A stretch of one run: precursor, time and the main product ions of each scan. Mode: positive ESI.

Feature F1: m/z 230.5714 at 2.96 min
(105.0294, 100)
(106.0339, 14)
(125.0989, 4)
(149.0586, 17)
(150.0627, 15)
(160.9890, 12)
(163.0278, 14)
(179.0006, 16)
(181.0365, 15)
(189.1102, 5)
(197.0106, 33)
(207.0517, 14)
(215.0215, 41)
(225.0650, 19)

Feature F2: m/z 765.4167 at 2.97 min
(133.0823, 6)
(137.0568, 4)
(177.1123, 4)
(181.0475, 4)
(211.1305, 3)
(351.1870, 3)
(367.2097, 5)
(453.2582, 3)
(754.4200, 3)
(754.9301, 3)
(762.4031, 7)
(762.9157, 9)
(763.4172, 6)
(765.4160, 100)

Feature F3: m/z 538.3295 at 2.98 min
(87.0390, 13)
(89.0554, 27)
(107.0684, 18)
(124.0788, 23)
(133.0845, 100)
(135.0787, 11)
(167.0712, 12)
(168.1067, 22)
(177.1104, 47)
(199.1272, 30)
(221.1377, 20)
(309.1640, 16)
(535.2886, 41)
(536.3052, 11)

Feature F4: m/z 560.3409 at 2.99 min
(87.0403, 25)
(89.0541, 100)
(133.0850, 99)
(155.0982, 99)
(177.1097, 82)
(199.1263, 45)
(221.1346, 51)
(233.0765, 38)
(235.0932, 28)
(247.0625, 26)
(337.1116, 87)
(349.1606, 25)
(349.1961, 44)
(351.1824, 50)

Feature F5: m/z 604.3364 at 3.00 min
(89.0568, 5)
(177.1118, 9)
(181.0456, 4)
(335.1802, 4)
(337.1056, 6)
(351.1753, 7)
(351.2184, 4)
(363.1841, 3)
(365.1353, 3)
(367.2139, 4)
(601.3207, 6)
(601.8452, 5)
(602.3486, 5)
(604.3353, 100)

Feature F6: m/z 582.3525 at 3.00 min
(89.0542, 50)
(124.0777, 15)
(133.0835, 100)
(134.0893, 21)
(155.0975, 33)
(177.1115, 47)
(199.1243, 34)
(221.1358, 31)
(243.1492, 23)
(267.1581, 16)
(268.0845, 21)
(337.1013, 17)
(579.2910, 15)
(579.3452, 27)

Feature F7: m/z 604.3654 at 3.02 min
(89.0557, 52)
(102.0626, 17)
(124.0785, 35)
(133.0835, 100)
(155.0969, 34)
(177.1120, 56)
(199.1244, 34)
(221.1365, 43)
(265.1628, 14)
(277.1084, 24)
(323.1827, 16)
(335.1867, 16)
(337.1041, 18)
(351.1786, 17)

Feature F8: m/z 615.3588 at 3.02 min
(89.0560, 100)
(133.0826, 78)
(144.0732, 45)
(166.0916, 74)
(181.0466, 31)
(188.1001, 42)
(191.0696, 36)
(230.1528, 27)
(254.1405, 32)
(385.1405, 32)
(612.3345, 40)
(613.2372, 35)
(613.3441, 47)
(615.3628, 37)

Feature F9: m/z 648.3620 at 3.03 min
(89.0560, 3)
(133.0832, 3)
(144.0799, 2)
(333.1702, 3)
(335.1794, 3)
(337.1067, 17)
(351.2180, 3)
(367.2036, 3)
(395.2047, 2)
(637.3598, 2)
(645.3478, 5)
(645.8784, 12)
(646.3713, 5)
(648.3609, 100)

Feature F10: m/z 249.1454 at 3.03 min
(79.0492, 4)
(95.0810, 4)
(116.0602, 4)
(147.0773, 5)
(148.0689, 4)
(160.0535, 5)
(173.0972, 4)
(189.1167, 5)
(225.0846, 4)
(227.1117, 4)
(231.0807, 4)
(236.1085, 7)
(238.1111, 4)
(249.1455, 100)

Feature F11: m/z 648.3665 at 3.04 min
(89.0558, 21)
(133.0837, 32)
(146.0896, 6)
(155.0957, 9)
(177.1106, 30)
(181.0471, 8)
(199.1224, 12)
(221.1349, 6)
(243.1502, 8)
(335.1839, 7)
(337.1043, 27)
(338.1048, 7)
(645.3567, 8)
(648.3618, 100)

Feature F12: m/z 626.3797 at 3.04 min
(89.0541, 4)
(133.0840, 8)
(137.0585, 2)
(155.0981, 3)
(177.1143, 5)
(245.9375, 2)
(365.1375, 4)
(478.9983, 3)
(541.0065, 4)
(622.0303, 6)
(623.0303, 100)
(623.3447, 3)
(623.8812, 3)
(624.0333, 29)

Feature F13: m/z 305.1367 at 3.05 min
(99.0397, 4)
(99.0756, 4)
(133.0973, 5)
(137.0582, 14)
(138.0589, 3)
(149.0573, 3)
(187.1163, 4)
(225.0991, 3)
(247.0996, 3)
(256.1062, 3)
(259.1956, 3)
(267.1896, 3)
(303.1235, 5)
(305.1363, 100)

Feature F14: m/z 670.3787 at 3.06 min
(89.0550, 17)
(102.0652, 4)
(133.0833, 27)
(166.0885, 3)
(177.1107, 22)
(199.1265, 5)
(221.1375, 13)
(243.1511, 8)
(265.1687, 4)
(365.2087, 4)
(667.3670, 8)
(667.8951, 11)
(668.3921, 7)
(670.3770, 100)

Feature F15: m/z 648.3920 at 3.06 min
(89.0556, 17)
(102.0645, 10)
(124.0756, 13)
(133.0830, 29)
(155.0947, 14)
(177.1126, 18)
(181.0517, 10)
(221.1359, 9)
(305.1357, 15)
(335.1615, 15)
(337.1042, 100)
(338.1172, 9)
(351.1830, 11)
(351.2054, 11)

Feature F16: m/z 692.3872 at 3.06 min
(89.0565, 3)
(133.0815, 4)
(144.0785, 2)
(151.0462, 2)
(177.1026, 2)
(351.1732, 2)
(351.2129, 5)
(365.1434, 2)
(365.1927, 2)
(379.2098, 2)
(689.3757, 4)
(689.9083, 15)
(690.4171, 7)
(692.3884, 100)

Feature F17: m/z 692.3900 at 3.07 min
(87.0398, 6)
(89.0545, 15)
(133.0833, 30)
(155.0977, 6)
(177.1115, 18)
(211.1362, 5)
(221.1378, 15)
(243.1493, 9)
(265.1598, 5)
(351.2114, 6)
(353.2079, 4)
(367.2039, 5)
(689.9103, 12)
(692.3864, 100)

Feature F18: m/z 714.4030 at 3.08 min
(87.0409, 3)
(89.0556, 8)
(133.0846, 20)
(155.0971, 3)
(177.1127, 22)
(199.1248, 8)
(221.1360, 8)
(243.1505, 5)
(309.1960, 4)
(703.4148, 5)
(703.9091, 4)
(711.9266, 11)
(712.4291, 12)
(714.3997, 100)

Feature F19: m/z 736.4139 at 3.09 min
(166.0896, 3)
(177.1108, 3)
(188.1033, 2)
(353.1887, 2)
(407.2000, 3)
(421.2320, 2)
(423.1967, 2)
(437.2388, 2)
(453.2837, 2)
(725.9272, 2)
(733.4010, 4)
(733.9392, 12)
(734.4395, 11)
(736.4135, 100)

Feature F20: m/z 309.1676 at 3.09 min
(125.0603, 2)
(145.1044, 3)
(153.1018, 2)
(155.1033, 2)
(165.0914, 3)
(195.1018, 2)
(196.0878, 2)
(223.1015, 3)
(249.1393, 4)
(273.1818, 3)
(293.2076, 5)
(307.1534, 13)
(307.2425, 2)
(309.1664, 100)

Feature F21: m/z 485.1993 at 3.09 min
(89.0552, 35)
(124.0774, 13)
(133.0836, 56)
(144.0731, 26)
(146.0900, 13)
(155.0978, 14)
(166.0844, 11)
(177.1106, 29)
(233.0795, 11)
(277.1391, 15)
(317.0845, 21)
(482.2852, 13)
(483.2555, 25)
(485.2030, 100)

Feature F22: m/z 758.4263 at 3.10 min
(83.0429, 1)
(144.0728, 3)
(149.0984, 1)
(177.1074, 2)
(232.1255, 1)
(254.1406, 2)
(337.1035, 3)
(435.2334, 1)
(645.8795, 1)
(747.4454, 1)
(747.9444, 2)
(755.9404, 11)
(756.4512, 6)
(758.4271, 100)

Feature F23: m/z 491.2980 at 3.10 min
(80.0498, 37)
(89.0555, 88)
(102.0649, 30)
(124.0776, 28)
(133.0840, 100)
(146.0920, 31)
(155.0981, 23)
(166.0903, 11)
(168.1061, 10)
(177.1110, 41)
(199.1245, 20)
(221.1381, 20)
(277.1380, 11)
(279.1526, 11)

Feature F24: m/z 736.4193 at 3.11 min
(89.0561, 13)
(133.0826, 28)
(139.0707, 5)
(155.0984, 7)
(177.1113, 14)
(265.1638, 6)
(343.1992, 5)
(391.2041, 9)
(407.1869, 5)
(407.2259, 5)
(453.2769, 5)
(733.9471, 9)
(734.4441, 6)
(736.4139, 100)

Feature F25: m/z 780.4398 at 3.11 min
(133.0828, 2)
(177.1091, 2)
(221.1284, 2)
(349.2030, 2)
(395.2180, 2)
(423.2382, 2)
(435.2450, 2)
(453.2813, 2)
(523.2763, 2)
(769.4448, 2)
(777.4318, 2)
(777.9578, 11)
(778.4639, 6)
(780.4413, 100)

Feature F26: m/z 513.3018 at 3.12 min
(80.0506, 17)
(89.0550, 74)
(102.0647, 17)
(124.0786, 24)
(133.0834, 100)
(144.0752, 49)
(146.0921, 18)
(155.0981, 20)
(166.0874, 48)
(177.1099, 65)
(188.1034, 50)
(210.1181, 15)
(511.2752, 60)
(511.6190, 24)

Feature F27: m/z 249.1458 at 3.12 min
(110.1050, 2)
(133.0953, 3)
(150.0270, 2)
(157.0485, 3)
(163.0846, 2)
(177.0175, 2)
(179.1063, 3)
(184.0823, 2)
(214.0019, 2)
(220.0053, 3)
(221.1102, 2)
(228.1019, 4)
(232.1381, 2)
(249.1463, 100)

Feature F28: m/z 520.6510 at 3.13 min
(80.0494, 12)
(87.0406, 12)
(89.0557, 70)
(102.0638, 25)
(124.0782, 33)
(133.0838, 100)
(134.0851, 9)
(146.0924, 27)
(155.0976, 44)
(166.0890, 9)
(177.1113, 76)
(188.0995, 8)
(199.1249, 25)
(221.1372, 21)

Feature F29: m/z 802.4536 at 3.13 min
(89.0568, 3)
(133.0836, 6)
(144.0781, 3)
(177.1096, 3)
(199.1174, 2)
(219.1266, 2)
(407.2063, 3)
(435.2339, 2)
(437.1942, 2)
(437.2630, 2)
(799.4441, 3)
(799.9796, 10)
(800.4804, 12)
(802.4528, 100)

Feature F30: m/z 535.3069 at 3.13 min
(80.0509, 22)
(87.0404, 14)
(89.0560, 87)
(102.0639, 32)
(124.0778, 35)
(133.0836, 100)
(144.0752, 12)
(146.0913, 22)
(155.0976, 41)
(166.0878, 14)
(168.1049, 18)
(177.1113, 94)
(199.1234, 25)
(221.1373, 24)

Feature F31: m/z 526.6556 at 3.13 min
(89.0562, 68)
(102.0632, 20)
(124.0779, 35)
(133.0831, 100)
(144.0763, 15)
(146.0907, 17)
(155.0969, 23)
(166.0880, 31)
(177.1112, 52)
(188.1022, 40)
(199.1244, 15)
(210.1177, 14)
(221.1393, 28)
(523.2720, 14)

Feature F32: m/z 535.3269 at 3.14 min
(80.0499, 12)
(87.0404, 12)
(89.0551, 65)
(102.0637, 39)
(124.0780, 29)
(133.0838, 100)
(146.0921, 16)
(155.0976, 46)
(168.1038, 12)
(177.1112, 65)
(188.0993, 11)
(199.1241, 29)
(221.1363, 29)
(533.2834, 11)

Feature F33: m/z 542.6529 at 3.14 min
(89.0554, 53)
(102.0646, 21)
(124.0755, 31)
(133.0835, 98)
(144.0751, 31)
(146.0907, 20)
(155.0984, 29)
(166.0886, 54)
(177.1111, 100)
(188.1017, 32)
(193.1114, 19)
(221.1382, 46)
(540.6264, 35)
(540.9565, 30)

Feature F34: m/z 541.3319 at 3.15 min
(89.0554, 63)
(102.0629, 18)
(133.0835, 100)
(134.0872, 21)
(144.0750, 38)
(146.0909, 27)
(166.0893, 41)
(177.1141, 60)
(188.1003, 28)
(221.1355, 32)
(437.2327, 20)
(538.3212, 33)
(539.2768, 19)
(539.3270, 24)

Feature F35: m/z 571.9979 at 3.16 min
(89.0557, 91)
(124.0786, 30)
(133.0831, 100)
(144.0759, 27)
(155.0969, 30)
(166.0888, 46)
(177.1113, 69)
(188.1027, 41)
(199.1239, 24)
(210.1144, 19)
(221.1362, 28)
(232.1298, 19)
(569.9778, 24)
(570.3139, 33)

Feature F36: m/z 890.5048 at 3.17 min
(133.0798, 5)
(177.0893, 3)
(177.1109, 4)
(183.1003, 2)
(188.1037, 2)
(465.2359, 2)
(475.2644, 2)
(547.2645, 2)
(857.4964, 2)
(879.5149, 2)
(887.4962, 2)
(888.0262, 14)
(888.5312, 11)
(890.5067, 100)

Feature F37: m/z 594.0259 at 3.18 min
(80.0500, 11)
(87.0403, 15)
(89.0558, 82)
(102.0638, 14)
(124.0783, 29)
(131.0683, 11)
(133.0832, 100)
(146.0916, 21)
(155.0967, 30)
(168.1039, 12)
(177.1111, 70)
(199.1231, 33)
(221.1380, 32)
(265.1641, 11)

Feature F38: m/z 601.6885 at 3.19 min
(89.0554, 70)
(124.0777, 31)
(133.0827, 100)
(144.0733, 43)
(146.0925, 27)
(155.0990, 18)
(166.0890, 49)
(177.1106, 72)
(188.1008, 51)
(199.1258, 19)
(210.1139, 23)
(221.1381, 23)
(599.3315, 29)
(599.6618, 26)

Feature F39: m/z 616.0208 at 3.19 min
(89.0556, 71)
(124.0792, 26)
(133.0840, 100)
(144.0744, 35)
(146.0926, 19)
(155.0978, 20)
(166.0874, 33)
(177.1105, 66)
(188.1023, 36)
(221.1376, 36)
(232.1314, 31)
(276.1536, 18)
(614.0065, 36)
(614.3500, 37)

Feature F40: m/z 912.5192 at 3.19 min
(81.0291, 4)
(89.0537, 4)
(113.0562, 3)
(117.0904, 3)
(137.0544, 5)
(155.0673, 3)
(245.1515, 3)
(353.2039, 3)
(637.2237, 3)
(855.4667, 3)
(909.5052, 6)
(910.0359, 6)
(910.5343, 9)
(912.5157, 100)

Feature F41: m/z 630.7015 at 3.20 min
(89.0563, 55)
(124.0778, 23)
(133.0837, 100)
(144.0735, 48)
(155.0982, 20)
(166.0888, 41)
(177.1103, 65)
(188.1017, 24)
(210.1158, 23)
(221.1361, 41)
(254.1445, 21)
(276.1572, 17)
(628.6840, 29)
(629.0172, 49)

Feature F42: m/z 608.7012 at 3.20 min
(80.0495, 13)
(87.0394, 10)
(89.0561, 45)
(102.0636, 18)
(124.0770, 32)
(133.0840, 100)
(144.0763, 13)
(146.0924, 11)
(155.0974, 25)
(168.1044, 13)
(177.1104, 69)
(188.0998, 11)
(199.1253, 28)
(221.1362, 45)

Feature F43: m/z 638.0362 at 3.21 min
(89.0554, 53)
(102.0629, 19)
(124.0792, 47)
(133.0831, 100)
(146.0924, 19)
(155.0970, 32)
(166.0876, 15)
(168.1049, 19)
(177.1117, 87)
(188.0979, 14)
(199.1251, 26)
(221.1373, 33)
(243.1503, 22)
(265.1644, 14)

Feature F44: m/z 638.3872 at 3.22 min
(87.0388, 24)
(89.0555, 50)
(102.0655, 21)
(133.0828, 82)
(134.0889, 12)
(146.0911, 20)
(155.0957, 27)
(166.0878, 12)
(175.0919, 12)
(177.1120, 100)
(199.1237, 22)
(221.1379, 32)
(265.1604, 11)
(635.3763, 13)

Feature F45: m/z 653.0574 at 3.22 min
(89.0562, 68)
(102.0648, 26)
(124.0772, 35)
(133.0828, 98)
(155.0968, 25)
(177.1107, 100)
(199.1246, 32)
(221.1381, 48)
(232.1285, 14)
(243.1527, 18)
(254.1440, 13)
(265.1645, 17)
(337.1049, 63)
(651.3643, 13)

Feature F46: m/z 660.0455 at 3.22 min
(89.0555, 40)
(133.0835, 75)
(146.0932, 17)
(155.0987, 23)
(166.0878, 17)
(177.1109, 56)
(188.0994, 19)
(199.1269, 22)
(210.1150, 22)
(221.1350, 37)
(232.1299, 32)
(351.2121, 23)
(658.3632, 28)
(660.0383, 100)

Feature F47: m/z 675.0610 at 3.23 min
(89.0551, 44)
(124.0801, 28)
(133.0827, 100)
(177.1098, 65)
(199.1273, 34)
(210.1136, 31)
(221.1398, 29)
(335.1801, 75)
(349.1949, 27)
(351.2132, 31)
(365.1364, 36)
(672.6951, 29)
(673.0530, 26)
(673.3871, 28)

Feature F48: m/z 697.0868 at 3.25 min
(89.0559, 48)
(133.0820, 100)
(144.0755, 18)
(146.0936, 24)
(155.0973, 40)
(168.1055, 17)
(177.1103, 64)
(199.1223, 29)
(221.1377, 23)
(243.1523, 53)
(265.1684, 28)
(279.8131, 17)
(351.2172, 18)
(695.3794, 39)

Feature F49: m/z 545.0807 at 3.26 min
(80.0491, 32)
(89.0561, 59)
(102.0644, 42)
(133.0835, 100)
(146.0912, 25)
(155.0986, 44)
(168.1024, 25)
(177.1107, 71)
(199.1253, 26)
(221.1374, 37)
(335.1862, 33)
(336.1873, 19)
(337.1060, 65)
(338.1061, 21)

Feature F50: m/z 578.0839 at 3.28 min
(80.0504, 17)
(89.0555, 73)
(102.0631, 30)
(124.0777, 42)
(133.0826, 100)
(155.0980, 26)
(166.0864, 17)
(177.1102, 70)
(178.1128, 16)
(188.1020, 21)
(199.1222, 21)
(221.1391, 29)
(335.1860, 23)
(365.1322, 16)

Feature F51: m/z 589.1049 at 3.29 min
(89.0567, 63)
(102.0628, 37)
(124.0772, 19)
(133.0835, 100)
(155.0898, 15)
(155.1086, 16)
(177.1111, 57)
(210.1174, 14)
(335.1798, 15)
(365.1331, 23)
(379.2052, 19)
(385.4388, 19)
(587.2824, 17)
(587.5829, 17)

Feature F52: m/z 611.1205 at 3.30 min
(89.0565, 62)
(102.0661, 26)
(124.0775, 30)
(133.0842, 100)
(146.0916, 21)
(155.0965, 43)
(177.1104, 78)
(181.0443, 21)
(191.0697, 28)
(199.1218, 29)
(210.1165, 22)
(355.1140, 33)
(417.1585, 24)
(609.3292, 75)

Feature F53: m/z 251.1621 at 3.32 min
(125.0887, 4)
(154.0489, 4)
(163.1161, 4)
(169.1208, 7)
(173.1400, 5)
(189.1285, 7)
(199.1094, 4)
(205.1902, 3)
(221.1545, 3)
(231.1002, 6)
(234.1522, 5)
(238.0958, 7)
(243.0531, 4)
(251.1618, 100)

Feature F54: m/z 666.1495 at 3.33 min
(80.0496, 21)
(87.0376, 30)
(89.0557, 69)
(124.0781, 38)
(133.0835, 100)
(146.0867, 38)
(169.0958, 20)
(177.0903, 24)
(177.1131, 47)
(199.1229, 29)
(221.1390, 19)
(265.1646, 36)
(349.2095, 31)
(663.3345, 34)

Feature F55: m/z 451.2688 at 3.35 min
(125.0900, 3)
(207.1005, 3)
(263.1605, 3)
(333.2027, 3)
(335.1828, 20)
(336.1844, 5)
(337.1936, 4)
(375.2142, 3)
(377.1946, 5)
(393.2265, 13)
(394.2255, 3)
(433.2628, 4)
(449.2478, 30)
(451.2666, 100)

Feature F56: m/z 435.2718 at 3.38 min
(163.0763, 7)
(191.1006, 3)
(258.0989, 3)
(261.1070, 3)
(317.1738, 3)
(319.1504, 12)
(320.1618, 3)
(377.1952, 7)
(377.2270, 4)
(378.2021, 3)
(417.2635, 4)
(433.2251, 23)
(433.2538, 17)
(435.2704, 100)

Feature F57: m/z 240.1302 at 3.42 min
(105.0299, 24)
(106.0339, 2)
(117.0880, 10)
(123.0414, 2)
(163.0737, 100)
(164.0771, 8)

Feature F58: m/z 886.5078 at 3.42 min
(124.0765, 14)
(137.0587, 8)
(166.0863, 9)
(169.0905, 9)
(177.1102, 9)
(329.1937, 9)
(445.2620, 10)
(477.7289, 9)
(568.9960, 9)
(814.3239, 9)
(884.5518, 9)
(884.7613, 15)
(884.9946, 14)
(886.5001, 100)

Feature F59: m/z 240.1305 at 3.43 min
(105.0300, 21)
(117.0880, 10)
(123.0412, 2)
(163.0736, 100)
(164.0767, 10)

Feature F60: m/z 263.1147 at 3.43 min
(261.1100, 100)
(263.1147, 28)

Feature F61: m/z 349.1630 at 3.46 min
(125.0962, 5)
(195.1128, 6)
(222.1235, 5)
(229.1140, 5)
(233.0740, 9)
(235.1190, 5)
(267.1225, 6)
(275.0830, 5)
(289.1477, 6)
(333.2014, 6)
(347.1477, 13)
(347.1830, 31)
(347.2314, 6)
(349.1647, 100)

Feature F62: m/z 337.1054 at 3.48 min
(123.0768, 3)
(167.0704, 2)
(171.0829, 2)
(196.0547, 2)
(207.1393, 2)
(209.1513, 2)
(218.1306, 2)
(233.1480, 2)
(249.8567, 2)
(263.0796, 2)
(279.1661, 2)
(335.1830, 12)
(335.2205, 14)
(337.1052, 100)

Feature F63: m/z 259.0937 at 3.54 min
(212.1652, 1)
(259.0939, 100)

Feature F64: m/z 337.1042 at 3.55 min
(93.0677, 2)
(119.0827, 3)
(163.0725, 2)
(169.0965, 2)
(170.1079, 2)
(183.1374, 2)
(204.0992, 2)
(207.1001, 1)
(253.1703, 1)
(291.1180, 2)
(315.6711, 2)
(335.1808, 14)
(335.2193, 19)
(337.1047, 100)

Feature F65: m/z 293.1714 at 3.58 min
(123.0377, 49)
(123.0789, 12)
(151.0738, 8)
(163.1116, 8)
(165.0837, 9)
(183.0898, 13)
(207.0978, 8)
(223.1333, 8)
(232.0774, 7)
(235.1300, 26)
(274.2075, 7)
(282.1220, 14)
(291.1622, 16)
(293.1711, 100)

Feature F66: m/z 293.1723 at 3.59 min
(111.0774, 6)
(123.0381, 38)
(124.0448, 4)
(125.0932, 7)
(149.0905, 5)
(177.0883, 4)
(178.0895, 4)
(179.1050, 4)
(183.0996, 34)
(235.1300, 32)
(275.2039, 7)
(277.1829, 5)
(277.2162, 9)
(293.1711, 100)

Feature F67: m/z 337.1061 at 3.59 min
(97.0949, 1)
(117.0692, 1)
(125.0908, 2)
(155.1061, 1)
(160.0811, 1)
(183.0994, 1)
(200.0694, 1)
(247.0896, 1)
(261.1620, 1)
(268.1331, 1)
(289.1486, 2)
(319.1991, 2)
(335.1812, 11)
(337.1048, 100)

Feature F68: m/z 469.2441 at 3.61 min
(153.0885, 10)
(225.1020, 6)
(233.0790, 8)
(259.0974, 7)
(261.1081, 25)
(311.1889, 6)
(317.1682, 6)
(449.2473, 13)
(466.2458, 21)
(466.2814, 7)
(467.1934, 7)
(467.2588, 35)
(467.3023, 39)
(469.2399, 100)

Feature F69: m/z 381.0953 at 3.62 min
(157.0960, 12)
(199.1255, 14)
(205.1508, 9)
(209.1174, 16)
(221.1168, 13)
(233.0778, 79)
(292.2151, 10)
(299.1673, 10)
(327.1103, 9)
(334.1972, 10)
(363.2175, 9)
(379.1141, 9)
(379.2084, 97)
(381.0940, 100)

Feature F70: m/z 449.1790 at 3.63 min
(121.1000, 2)
(133.0617, 2)
(227.1268, 3)
(233.1154, 3)
(245.1418, 2)
(259.1519, 2)
(333.0976, 5)
(351.2141, 2)
(429.2462, 5)
(430.2483, 3)
(433.2513, 2)
(447.2387, 9)
(447.2646, 7)
(449.1786, 100)

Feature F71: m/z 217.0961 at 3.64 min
(85.0579, 49)
(97.0968, 46)
(125.9611, 84)
(126.9665, 44)
(134.0338, 60)
(175.0554, 51)
(176.0970, 60)
(177.0851, 100)
(178.0481, 62)
(181.1156, 51)
(185.0683, 67)
(193.0968, 71)
(198.1443, 62)
(203.0940, 44)

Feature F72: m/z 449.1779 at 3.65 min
(145.0965, 3)
(149.0242, 6)
(149.0569, 26)
(193.0845, 4)
(193.1186, 4)
(229.0669, 6)
(233.1111, 3)
(307.1516, 4)
(333.0992, 3)
(391.2005, 3)
(447.1870, 4)
(447.2396, 23)
(447.2774, 14)
(449.1784, 100)

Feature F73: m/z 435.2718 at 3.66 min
(131.0752, 1)
(141.0542, 1)
(195.1103, 1)
(219.1016, 1)
(227.1230, 2)
(231.1395, 1)
(245.1409, 1)
(375.2184, 2)
(389.2413, 1)
(415.2598, 1)
(433.2296, 8)
(433.2575, 16)
(433.3086, 1)
(435.2730, 100)

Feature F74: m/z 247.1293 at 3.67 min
(95.0822, 6)
(99.0399, 4)
(126.9912, 4)
(149.0158, 5)
(158.0602, 5)
(163.0300, 5)
(175.0478, 8)
(178.9998, 5)
(185.1293, 5)
(189.1630, 5)
(226.1265, 7)
(227.1056, 9)
(231.1356, 5)
(247.1323, 100)

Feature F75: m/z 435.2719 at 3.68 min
(127.1090, 1)
(149.0912, 1)
(229.1447, 1)
(245.0749, 1)
(245.1355, 1)
(249.1488, 1)
(259.1385, 1)
(319.1881, 3)
(377.2329, 2)
(399.2391, 2)
(416.2745, 1)
(433.2220, 8)
(433.2577, 20)
(435.2726, 100)

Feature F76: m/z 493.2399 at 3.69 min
(125.0912, 14)
(137.0939, 7)
(147.1168, 8)
(153.0916, 7)
(187.1147, 7)
(207.1343, 8)
(214.0941, 6)
(249.1152, 8)
(305.1317, 9)
(307.1927, 8)
(335.1842, 8)
(473.2929, 8)
(491.2697, 45)
(493.2434, 100)

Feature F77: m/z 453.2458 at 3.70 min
(158.0909, 5)
(165.0924, 6)
(179.1059, 7)
(245.1365, 6)
(246.9704, 5)
(253.1955, 4)
(335.1861, 4)
(412.1818, 5)
(417.3011, 5)
(433.3088, 4)
(450.2534, 6)
(451.1898, 12)
(451.2651, 69)
(453.2471, 100)

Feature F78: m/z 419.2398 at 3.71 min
(189.1104, 7)
(227.1299, 16)
(228.1060, 3)
(228.1327, 3)
(229.1467, 5)
(239.1683, 3)
(244.1382, 3)
(245.1428, 7)
(361.2342, 4)
(399.2360, 12)
(400.2362, 5)
(417.2215, 23)
(417.2637, 11)
(419.2424, 100)

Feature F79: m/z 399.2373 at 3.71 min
(125.0903, 18)
(149.1311, 15)
(171.1007, 25)
(173.1285, 15)
(189.1086, 15)
(193.1208, 16)
(209.1164, 33)
(209.1476, 14)
(227.1318, 24)
(307.1925, 14)
(365.2283, 14)
(379.2459, 21)
(397.2253, 31)
(399.2372, 100)

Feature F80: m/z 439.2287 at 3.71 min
(125.0541, 3)
(133.1010, 3)
(149.0933, 4)
(153.0893, 3)
(173.1275, 3)
(189.1129, 3)
(193.1206, 3)
(379.1693, 3)
(401.2421, 4)
(419.2467, 6)
(421.2677, 4)
(436.2757, 12)
(437.2358, 18)
(439.2311, 100)

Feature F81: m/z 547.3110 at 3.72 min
(213.1113, 32)
(335.1848, 21)
(337.1065, 100)
(341.1971, 24)
(355.2139, 37)
(359.2049, 36)
(373.2214, 49)
(387.2012, 28)
(387.2345, 38)
(401.2156, 22)
(511.2932, 31)
(529.3036, 69)
(545.3099, 41)
(545.3429, 47)

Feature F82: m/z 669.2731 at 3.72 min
(223.1279, 5)
(227.1279, 6)
(337.1064, 14)
(347.1885, 4)
(353.0990, 5)
(549.2291, 8)
(550.2341, 6)
(609.2523, 20)
(610.2554, 16)
(649.3521, 4)
(666.3938, 5)
(667.3307, 21)
(667.3837, 9)
(669.2726, 100)

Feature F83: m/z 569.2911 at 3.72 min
(123.0377, 4)
(163.0707, 3)
(227.1306, 5)
(245.1321, 4)
(251.1669, 4)
(261.1070, 6)
(291.1592, 4)
(293.1745, 3)
(415.2391, 5)
(535.3295, 4)
(566.3748, 46)
(567.3215, 12)
(567.3717, 13)
(569.2938, 100)

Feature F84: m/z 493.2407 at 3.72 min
(183.1030, 2)
(184.0691, 2)
(249.1131, 2)
(283.1187, 2)
(287.1417, 3)
(379.2207, 2)
(473.3196, 2)
(475.2774, 4)
(477.3188, 2)
(490.2417, 3)
(490.2875, 4)
(491.2702, 16)
(491.2990, 13)
(493.2424, 100)

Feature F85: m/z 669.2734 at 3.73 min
(185.1284, 2)
(227.1398, 2)
(337.1058, 25)
(338.1047, 5)
(353.0982, 21)
(354.1104, 3)
(443.2287, 2)
(529.2557, 2)
(549.2283, 6)
(609.2510, 14)
(610.2557, 6)
(666.3768, 2)
(667.3357, 10)
(669.2725, 100)

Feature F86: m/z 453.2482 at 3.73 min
(143.1028, 3)
(163.1050, 2)
(169.0807, 2)
(227.1273, 6)
(290.1670, 2)
(305.1420, 2)
(323.1903, 2)
(355.2292, 2)
(375.2107, 2)
(393.2224, 2)
(433.2604, 4)
(450.2926, 4)
(451.2660, 26)
(453.2456, 100)

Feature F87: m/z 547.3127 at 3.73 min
(171.0999, 31)
(227.1286, 51)
(245.1369, 54)
(337.1080, 95)
(369.2244, 39)
(387.2032, 54)
(387.2353, 66)
(415.2287, 35)
(511.2852, 37)
(529.2950, 86)
(530.3112, 37)
(545.2635, 48)
(545.3078, 100)
(545.3453, 93)

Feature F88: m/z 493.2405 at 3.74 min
(135.1141, 5)
(143.1016, 7)
(151.1070, 6)
(167.1106, 5)
(201.1218, 5)
(209.1463, 6)
(261.1123, 7)
(261.1480, 5)
(329.1489, 7)
(477.3005, 5)
(490.2468, 6)
(490.2809, 5)
(491.2957, 31)
(493.2411, 100)

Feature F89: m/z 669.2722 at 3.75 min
(169.0983, 5)
(227.1379, 3)
(337.1048, 23)
(337.1966, 3)
(338.1065, 9)
(353.1013, 21)
(549.2294, 8)
(550.2352, 3)
(609.2526, 24)
(610.2568, 9)
(666.3593, 4)
(666.4084, 3)
(667.3365, 10)
(669.2722, 100)

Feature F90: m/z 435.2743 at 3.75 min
(123.0360, 1)
(149.1306, 1)
(155.1032, 1)
(191.1037, 1)
(227.1168, 1)
(245.1366, 2)
(249.1505, 1)
(268.1570, 1)
(377.2284, 1)
(416.2135, 1)
(417.2582, 2)
(419.2364, 1)
(433.2542, 18)
(435.2730, 100)

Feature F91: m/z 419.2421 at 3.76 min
(99.0406, 1)
(123.0757, 1)
(125.0941, 2)
(208.0829, 1)
(230.1419, 2)
(291.1859, 1)
(303.1624, 1)
(306.1690, 1)
(361.2029, 2)
(388.2101, 4)
(401.2647, 2)
(417.2251, 8)
(417.2615, 7)
(419.2411, 100)

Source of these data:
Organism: Homo sapiens
Instrument: maXis
Clinical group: healthy
Material: skin
Title: DrugMetabolism
